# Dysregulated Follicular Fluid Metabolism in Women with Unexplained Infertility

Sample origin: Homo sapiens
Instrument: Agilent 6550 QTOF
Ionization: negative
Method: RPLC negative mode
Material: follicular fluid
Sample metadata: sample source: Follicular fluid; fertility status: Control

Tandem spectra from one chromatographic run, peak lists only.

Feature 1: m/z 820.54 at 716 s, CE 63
152.99 0.03,
168.04 0.27,
169.04 0.02,
224.06 0.07,
255.22 0.04,
279.23 1.00,
280.23 0.14,
281.24 0.29,
282.25 0.04,
283.26 0.51,
284.21 0.03,
284.26 0.10,
307.26 0.04,
309.27 0.02

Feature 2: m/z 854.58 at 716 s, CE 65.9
122.98 0.02,
152.99 0.04,
168.04 1.00,
169.01 0.03,
169.04 0.03,
224.06 0.08,
225.07 0.02,
242.07 0.03,
255.23 0.05,
279.22 0.04,
281.21 0.02,
281.24 0.03,
282.25 0.03,
283.26 0.87,
284.20 0.02,
284.23 0.03,
284.26 0.17,
285.26 0.03,
303.22 0.18,
304.18 0.02,
304.23 0.05,
305.24 0.69,
305.37 0.02,
306.24 0.12,
307.25 0.13,
309.27 0.03,
311.28 0.02

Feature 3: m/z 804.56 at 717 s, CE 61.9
152.98 0.04,
168.04 0.38,
169.04 0.03,
170.03 0.02,
206.05 0.02,
224.06 0.07,
255.23 0.54,
256.20 0.03,
256.23 0.14,
279.23 0.19,
280.23 0.02,
281.24 1.00,
281.38 0.02,
282.24 0.21,
283.26 0.11,
284.25 0.03,
304.93 0.02,
305.24 0.03,
450.98 0.03

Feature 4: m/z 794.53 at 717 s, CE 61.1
152.99 0.03,
168.04 0.50,
169.04 0.03,
224.04 0.02,
224.06 0.04,
255.23 0.76,
256.20 0.03,
256.23 0.07,
279.22 0.09,
280.23 0.05,
281.24 1.00,
282.24 0.23,
283.26 0.16,
284.26 0.03,
303.19 0.03,
305.24 0.07,
330.99 0.02,
487.98 0.02

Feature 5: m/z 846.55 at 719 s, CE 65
168.04 1.00,
169.04 0.05,
170.04 0.02,
224.06 0.04,
279.23 0.04,
281.24 0.03,
283.21 0.03,
283.26 0.36,
284.26 0.07,
303.21 0.02,
305.24 0.39,
306.24 0.10,
307.23 0.04,
307.26 0.06,
308.26 0.03,
309.27 0.04

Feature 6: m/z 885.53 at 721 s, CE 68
102.95 0.06,
106.43 0.02,
125.02 0.02,
152.99 0.27,
181.10 0.03,
202.96 0.03,
222.99 0.07,
241.00 0.57,
242.00 0.04,
242.98 0.02,
259.01 0.04,
259.24 0.03,
283.26 1.00,
284.21 0.03,
284.26 0.27,
285.24 0.03,
285.26 0.03,
297.03 0.04,
303.18 0.06,
303.23 0.30,
304.22 0.05,
305.24 0.21,
306.25 0.07,
307.26 0.03,
334.27 0.02,
448.96 0.03,
452.97 0.02,
581.30 0.02

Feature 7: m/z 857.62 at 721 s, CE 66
152.99 0.03,
168.04 1.00,
169.04 0.04,
241.00 0.05,
255.23 0.05,
279.22 0.15,
281.24 0.05,
283.26 0.18,
284.26 0.08,
285.27 0.02,
303.22 0.04,
305.24 0.09,
306.22 0.05,
306.24 0.08,
307.25 0.12,
308.26 0.03,
309.27 0.05,
311.29 0.02,
636.99 0.02

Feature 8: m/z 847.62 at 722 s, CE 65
168.04 1.00,
169.04 0.05,
170.04 0.02,
224.06 0.02,
279.22 0.07,
283.26 0.17,
284.26 0.08,
305.19 0.02,
305.24 0.14,
306.24 0.07,
307.26 0.09,
308.25 0.02,
309.27 0.02

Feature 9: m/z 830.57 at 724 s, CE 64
122.98 0.02,
128.32 0.03,
152.99 0.03,
168.04 0.88,
169.04 0.04,
224.07 0.06,
242.08 0.03,
255.22 0.06,
279.23 1.00,
280.20 0.04,
280.23 0.13,
281.24 0.48,
282.25 0.09,
283.26 0.77,
284.26 0.15,
305.24 0.05,
307.26 0.05,
309.27 0.04,
449.28 0.02

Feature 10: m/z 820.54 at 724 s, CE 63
168.04 0.85,
169.04 0.06,
224.06 0.06,
279.23 1.00,
280.18 0.03,
280.23 0.15,
281.24 0.45,
282.24 0.06,
283.26 0.45,
284.23 0.03,
284.26 0.09,
285.27 0.03,
307.26 0.03

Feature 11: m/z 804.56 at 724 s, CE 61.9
109.97 0.02,
164.98 0.02,
168.04 0.82,
169.04 0.05,
170.04 0.05,
179.90 0.03,
224.06 0.07,
255.23 0.72,
256.19 0.02,
256.23 0.12,
259.24 0.02,
279.22 0.11,
280.23 0.07,
281.24 1.00,
282.20 0.02,
282.24 0.17,
283.26 0.22,
284.25 0.02,
440.95 0.02,
473.94 0.02,
476.34 0.02,
492.98 0.02,
548.85 0.02,
604.95 0.02

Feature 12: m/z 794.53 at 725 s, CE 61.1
122.98 0.03,
152.98 0.03,
168.04 1.00,
169.04 0.05,
224.06 0.05,
253.21 0.02,
255.22 0.63,
256.23 0.10,
279.18 0.02,
279.22 0.13,
280.23 0.07,
281.24 0.68,
282.20 0.05,
282.24 0.14,
283.26 0.17,
284.26 0.04,
305.24 0.05
